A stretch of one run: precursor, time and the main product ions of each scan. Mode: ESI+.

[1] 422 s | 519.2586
DOMINANT (50-100%): 519.2589
MINOR (4-15%): 104.9643, 123.0906, 184.8680, 444.3749, 446.3940, 517.4637
TRACE (0-4%): 64.9460, 90.9469, 162.0264, 172.9602, 230.9200, 252.8613, 301.1973, 445.3975, 447.3989, 517.3761

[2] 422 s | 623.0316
DOMINANT (50-100%): 540.0026, 623.0316
MAJOR (15-50%): 393.9624, 413.9672, 455.9833, 475.9911, 477.9833, 558.0151
MINOR (4-15%): 172.9591, 186.9798, 228.9684, 269.9252, 274.9171, 287.9384, 289.9296, 290.9142, 292.9075, 309.9440, 331.9440, 349.9537, 351.9470, 373.9527, 395.9588, 415.9639, 457.9748, 478.9803, 541.0031, 620.4229

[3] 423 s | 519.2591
DOMINANT (50-100%): 519.2591
MINOR (4-15%): 123.0905, 184.8689, 186.9758, 446.3939
TRACE (0-4%): 81.0399, 104.9626, 134.9781, 166.9855, 175.0165, 214.9451, 242.8330, 252.8654, 301.1970, 444.3819, 445.3828, 447.4020, 517.3757, 517.4438, 517.4718

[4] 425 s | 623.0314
DOMINANT (50-100%): 540.0029, 623.0309
MAJOR (15-50%): 184.8687, 393.9666, 415.9662, 455.9843, 475.9867, 477.9839, 558.0151
MINOR (4-15%): 125.9653, 172.9590, 176.0464, 186.9775, 214.9475, 240.9513, 274.9185, 287.9339, 289.9329, 291.9266, 329.9455, 331.9455, 333.9402, 349.9532, 351.9470, 373.9603, 413.9706, 457.9815, 478.9771

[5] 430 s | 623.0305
DOMINANT (50-100%): 540.0034, 623.0317
MAJOR (15-50%): 393.9648, 455.9830, 475.9885, 477.9830, 558.0112
MINOR (4-15%): 104.9641, 167.9829, 172.9583, 184.8691, 200.9364, 214.9490, 245.9229, 254.9672, 266.8858, 287.9349, 309.9360, 329.9471, 331.9456, 333.9378, 351.9514, 371.9644, 413.9696, 415.9618, 457.9775, 540.9989, 621.4191

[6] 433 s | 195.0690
DOMINANT (50-100%): 138.0418
MAJOR (15-50%): 110.0438, 123.0163, 195.0680
MINOR (4-15%): 83.0300, 139.0423
TRACE (0-4%): 69.0111, 98.0315, 109.0125, 111.0287

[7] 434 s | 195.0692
DOMINANT (50-100%): 138.0420
MAJOR (15-50%): 110.0442, 195.0688
MINOR (4-15%): 83.0291, 123.0162
TRACE (0-4%): 98.0303, 109.0131

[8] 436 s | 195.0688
DOMINANT (50-100%): 138.0419
MAJOR (15-50%): 110.0435, 195.0682
MINOR (4-15%): 83.0290, 123.0181, 139.0448
TRACE (0-4%): 109.0125, 111.0276

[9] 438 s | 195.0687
DOMINANT (50-100%): 138.0419
MAJOR (15-50%): 110.0435, 195.0686
MINOR (4-15%): 123.0162, 139.0441
TRACE (0-4%): 83.0281, 111.0466, 154.0512

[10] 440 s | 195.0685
DOMINANT (50-100%): 138.0414
MAJOR (15-50%): 110.0438, 195.0681
MINOR (4-15%): 69.0116, 83.0292, 109.0115, 123.0164, 139.0441, 154.0549
TRACE (0-4%): 98.0302, 111.0296

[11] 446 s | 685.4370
DOMINANT (50-100%): 685.4370
TRACE (0-4%): 90.9460, 104.9652, 172.9587, 176.0449, 184.8713, 186.9776, 228.9666, 519.2631, 520.2557

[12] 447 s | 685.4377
DOMINANT (50-100%): 685.4374
TRACE (0-4%): 90.9449, 104.9647, 128.9283, 172.9603, 184.8692, 186.9765, 214.9476, 228.9669, 519.2586, 520.2582

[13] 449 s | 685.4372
DOMINANT (50-100%): 685.4371
TRACE (0-4%): 172.9591, 186.9756, 214.9533, 240.9495, 254.9692, 519.2567, 553.4453

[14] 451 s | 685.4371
DOMINANT (50-100%): 685.4361
TRACE (0-4%): 104.9636, 172.9591, 186.9773, 214.9504, 228.9659, 240.9483, 254.9672, 519.2542

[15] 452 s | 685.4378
DOMINANT (50-100%): 685.4369
TRACE (0-4%): 184.8689, 186.9754, 214.9495, 240.9500, 254.9659, 519.2579, 683.4277

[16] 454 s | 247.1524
DOMINANT (50-100%): 124.0611
MAJOR (15-50%): 148.0627
MINOR (4-15%): 83.0275, 107.0330, 125.0658, 149.0668, 165.0920, 184.8659

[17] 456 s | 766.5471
DOMINANT (50-100%): 766.5471
MAJOR (15-50%): 524.3174
MINOR (4-15%): 102.0997, 138.0326, 168.0434, 525.3185, 685.4315
TRACE (0-4%): 104.9639, 126.0290, 132.9611, 144.0410, 172.9609, 176.0453, 176.9911, 184.8691, 186.9750, 204.0683, 209.9299, 214.9491, 226.0554, 228.9669, 254.9668, 510.3023, 538.3371, 686.4373, 687.4412, 763.5198, 764.5317

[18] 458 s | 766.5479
DOMINANT (50-100%): 766.5454
MAJOR (15-50%): 524.3176, 685.4363
MINOR (4-15%): 102.1000, 186.9766, 214.9515, 226.0514, 519.2538, 525.3237, 686.4388
TRACE (0-4%): 90.9468, 104.9649, 126.0304, 138.0318, 158.9469, 168.0444, 184.8712, 186.0585, 198.9576, 228.9680, 240.9499, 254.9640, 268.9871, 299.2411, 520.2691, 526.3196, 735.5073, 764.5316

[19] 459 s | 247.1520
DOMINANT (50-100%): 124.0611
MAJOR (15-50%): 148.0631
MINOR (4-15%): 83.0290, 107.0318, 125.0641, 165.0918
TRACE (0-4%): 105.0051, 184.8746

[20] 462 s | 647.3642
DOMINANT (50-100%): 647.3630
MINOR (4-15%): 186.9772, 214.9513
TRACE (0-4%): 64.9441, 90.9472, 104.9645, 172.9587, 176.0429, 184.8701, 200.9352, 228.9665, 240.9497, 252.8620, 254.9685, 266.8848, 499.3729, 587.4854, 644.5316, 644.6223, 645.4551

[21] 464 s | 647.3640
DOMINANT (50-100%): 647.3643
TRACE (0-4%): 104.9636, 158.9412, 166.9893, 172.9567, 176.9891, 184.8689, 186.9777, 200.9349, 214.9521, 228.9668, 254.9679, 273.1710, 644.5590, 645.4781, 645.5483

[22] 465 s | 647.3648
DOMINANT (50-100%): 647.3652
TRACE (0-4%): 90.9472, 104.9647, 158.9433, 172.9587, 184.8662, 186.9769, 200.9344, 214.9502, 228.9675, 254.9658, 268.9792, 608.4153, 644.5524, 645.3360, 645.4186, 645.5009

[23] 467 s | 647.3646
DOMINANT (50-100%): 647.3657
MINOR (4-15%): 172.9593, 608.4204
TRACE (0-4%): 90.9480, 104.9643, 175.0126, 176.0440, 184.8712, 186.9776, 214.9495, 228.9709, 240.9523, 254.9697, 268.9852, 284.9666, 609.4222, 645.3292, 645.4266

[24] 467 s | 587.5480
DOMINANT (50-100%): 587.5472
MAJOR (15-50%): 519.2570
MINOR (4-15%): 104.9640, 172.9598, 186.9758, 520.2666
TRACE (0-4%): 90.9462, 176.0447, 184.8697, 214.9503, 315.1818, 438.1877, 521.2682, 584.3011, 585.4459, 585.5256

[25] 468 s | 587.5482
DOMINANT (50-100%): 587.5471
MAJOR (15-50%): 519.2585
MINOR (4-15%): 104.9635, 520.2593
TRACE (0-4%): 90.9456, 105.9660, 166.9877, 172.9592, 176.0436, 184.8707, 186.9772, 214.9537, 226.8615, 254.9712, 266.8812, 371.1533, 437.1854, 448.4191, 474.3072, 521.2634, 585.5193

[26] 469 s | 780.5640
DOMINANT (50-100%): 780.5629
MAJOR (15-50%): 524.3172
MINOR (4-15%): 138.0311, 525.3203, 538.3355
TRACE (0-4%): 116.1169, 126.0305, 127.0129, 144.0437, 158.1327, 168.0438, 172.9561, 186.0540, 186.9764, 204.0686, 214.9499, 226.0508, 228.9691, 240.9528, 266.8740, 268.9882, 284.0980, 299.2491, 526.3300, 539.3367, 629.3687, 641.4257, 647.3740

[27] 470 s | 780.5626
DOMINANT (50-100%): 780.5641
MAJOR (15-50%): 524.3183
MINOR (4-15%): 116.1155, 138.0310, 525.3210, 538.3321, 539.3420
TRACE (0-4%): 90.9461, 118.0966, 126.0297, 144.0423, 168.0444, 172.9583, 186.0567, 204.0688, 214.9488, 226.0534, 228.9647, 240.9510, 244.0652, 254.9694, 284.0977, 299.2478, 324.9894, 429.2824, 540.3435, 647.3575, 723.6914

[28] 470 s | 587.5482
DOMINANT (50-100%): 587.5475
MAJOR (15-50%): 519.2574
MINOR (4-15%): 104.9635, 520.2627
TRACE (0-4%): 90.9471, 134.9785, 158.9399, 172.9585, 176.0444, 186.9759, 200.9404, 214.9509, 240.9537, 254.9680, 437.1911, 521.2687, 585.4449, 585.5330

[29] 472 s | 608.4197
DOMINANT (50-100%): 608.4191
MINOR (4-15%): 186.9751
TRACE (0-4%): 90.9461, 104.9637, 148.9036, 172.9599, 176.0428, 214.9478, 219.0357, 228.9679, 240.9487, 254.9662, 310.2970, 442.9966, 471.3148, 605.4160, 605.4622

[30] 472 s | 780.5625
DOMINANT (50-100%): 780.5619
MAJOR (15-50%): 524.3173
MINOR (4-15%): 116.1180, 138.0308, 525.3199, 538.3315
TRACE (0-4%): 104.9633, 126.0272, 144.0420, 168.0458, 169.0451, 172.9569, 176.0450, 186.0573, 186.9763, 204.0690, 214.9488, 226.0552, 226.9337, 240.9534, 268.9866, 284.0963, 526.3235, 612.9073, 778.4493, 778.5284, 778.7286, 778.9426

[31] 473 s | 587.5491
DOMINANT (50-100%): 587.5484
MAJOR (15-50%): 519.2581
MINOR (4-15%): 104.9633, 520.2595, 585.4435, 585.5239
TRACE (0-4%): 80.9164, 90.9470, 172.9595, 175.0146, 176.0440, 184.8674, 186.9754, 240.9596, 474.3161, 475.3172, 497.2778, 514.4543, 521.2692, 584.5735

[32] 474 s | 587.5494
DOMINANT (50-100%): 587.5482
MAJOR (15-50%): 519.2592, 520.2634
MINOR (4-15%): 104.9636, 585.4482
TRACE (0-4%): 172.9604, 176.9932, 184.8704, 186.9768, 189.0321, 214.9499, 228.9690, 240.9537, 254.9690, 474.3031, 521.2630, 585.5311

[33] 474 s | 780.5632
DOMINANT (50-100%): 780.5624
MAJOR (15-50%): 524.3201
MINOR (4-15%): 116.1166, 138.0309, 168.0456, 226.0538, 525.3208, 538.3370
TRACE (0-4%): 104.9637, 106.9397, 126.0288, 132.9629, 144.0421, 158.1289, 186.0601, 186.9773, 204.0692, 226.9342, 228.9712, 240.9519, 254.9716, 284.1001, 295.1350, 378.9606, 397.1898, 515.2654, 539.3469, 746.7241

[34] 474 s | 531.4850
DOMINANT (50-100%): 531.4846
MINOR (4-15%): 123.0914, 172.9599, 176.0457, 186.9742, 392.3504, 458.3955, 459.4022, 460.4114
TRACE (0-4%): 90.9472, 104.9631, 166.9873, 175.0163, 176.9928, 184.8716, 209.9238, 214.9545, 240.9551, 315.1815, 529.4574

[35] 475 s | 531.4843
DOMINANT (50-100%): 531.4832
MINOR (4-15%): 104.9643, 123.0916, 172.9585, 176.0435, 186.9747, 392.3426, 458.3932, 459.3968
TRACE (0-4%): 90.9468, 132.9641, 156.9632, 162.0279, 175.0139, 176.9918, 184.8678, 228.9685, 254.9670, 329.2363, 393.3471, 394.3679, 460.4004

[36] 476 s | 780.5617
DOMINANT (50-100%): 780.5630
MINOR (4-15%): 104.9624, 116.1155, 138.0325, 186.9781, 214.9504, 226.0533, 254.9682, 268.9812, 474.3165, 524.3155, 525.3231, 538.3356
TRACE (0-4%): 90.9485, 172.9615, 175.0116, 176.0437, 228.9664, 230.9191, 240.9491, 497.2692, 515.2598, 539.3280, 737.5107

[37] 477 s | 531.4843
DOMINANT (50-100%): 531.4824
MINOR (4-15%): 104.9651, 123.0919, 176.0449, 184.8668, 186.9756, 458.3928
TRACE (0-4%): 90.9470, 124.0950, 132.9605, 166.9874, 172.9576, 175.0178, 176.9902, 240.9496, 263.1479, 315.1793, 329.2375, 392.3403, 393.3488, 459.3969, 460.4048, 461.4130, 529.2999, 529.4023

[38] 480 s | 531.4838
DOMINANT (50-100%): 531.4835
MAJOR (15-50%): 123.0906, 458.3929
MINOR (4-15%): 90.9465, 104.9643, 176.0430, 184.8694, 228.9668, 237.0917, 392.3426, 459.3965
TRACE (0-4%): 109.0762, 162.0276, 175.0145, 176.9917, 177.0288, 186.9754, 240.9524, 301.1946, 460.4075

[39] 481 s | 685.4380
DOMINANT (50-100%): 685.4375
TRACE (0-4%): 172.9597, 176.0451, 519.2631

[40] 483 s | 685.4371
DOMINANT (50-100%): 685.4370
TRACE (0-4%): 214.9532

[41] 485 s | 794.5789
DOMINANT (50-100%): 794.5762
MINOR (4-15%): 138.0299, 524.3148, 525.3233, 552.3466
TRACE (0-4%): 90.9479, 132.9638, 144.0415, 168.0424, 172.9561, 175.0118, 186.9735, 228.9662, 240.9523, 254.9685, 284.0977, 453.1953, 519.2602, 525.3704, 538.3256, 553.3510, 735.5168, 735.7114

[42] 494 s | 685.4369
DOMINANT (50-100%): 685.4366

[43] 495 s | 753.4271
DOMINANT (50-100%): 685.4358
MAJOR (15-50%): 686.4402
MINOR (4-15%): 88.0810, 687.4437
TRACE (0-4%): 240.9495, 519.2546, 688.4429, 703.4497

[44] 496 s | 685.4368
DOMINANT (50-100%): 685.4366

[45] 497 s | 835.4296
DOMINANT (50-100%): 685.4363
MAJOR (15-50%): 686.4394
MINOR (4-15%): 687.4439
TRACE (0-4%): 104.9638, 173.0565, 175.0114, 176.9922, 688.4473, 703.4473

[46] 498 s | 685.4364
DOMINANT (50-100%): 685.4360

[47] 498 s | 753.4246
DOMINANT (50-100%): 685.4350
MAJOR (15-50%): 686.4385
MINOR (4-15%): 88.0813, 687.4432
TRACE (0-4%): 688.4479, 726.4584

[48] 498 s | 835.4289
DOMINANT (50-100%): 685.4359
MAJOR (15-50%): 686.4399
MINOR (4-15%): 687.4426
TRACE (0-4%): 172.9563, 173.0577, 175.0118, 176.9946, 688.4395, 703.4384

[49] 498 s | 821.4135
DOMINANT (50-100%): 685.4355
MAJOR (15-50%): 686.4388
MINOR (4-15%): 158.1312, 687.4418
TRACE (0-4%): 156.9660, 688.4438, 703.4445

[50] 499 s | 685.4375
DOMINANT (50-100%): 685.4370

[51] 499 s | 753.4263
DOMINANT (50-100%): 685.4368
MAJOR (15-50%): 686.4388
MINOR (4-15%): 88.0812, 687.4444
TRACE (0-4%): 90.9453, 519.2582, 688.4500, 703.4478

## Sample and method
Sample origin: Paenibacillus
Instrument: impact HD
Run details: material: bacterial culture extract; time: 48 h; medium: Nutrient Broth
Study: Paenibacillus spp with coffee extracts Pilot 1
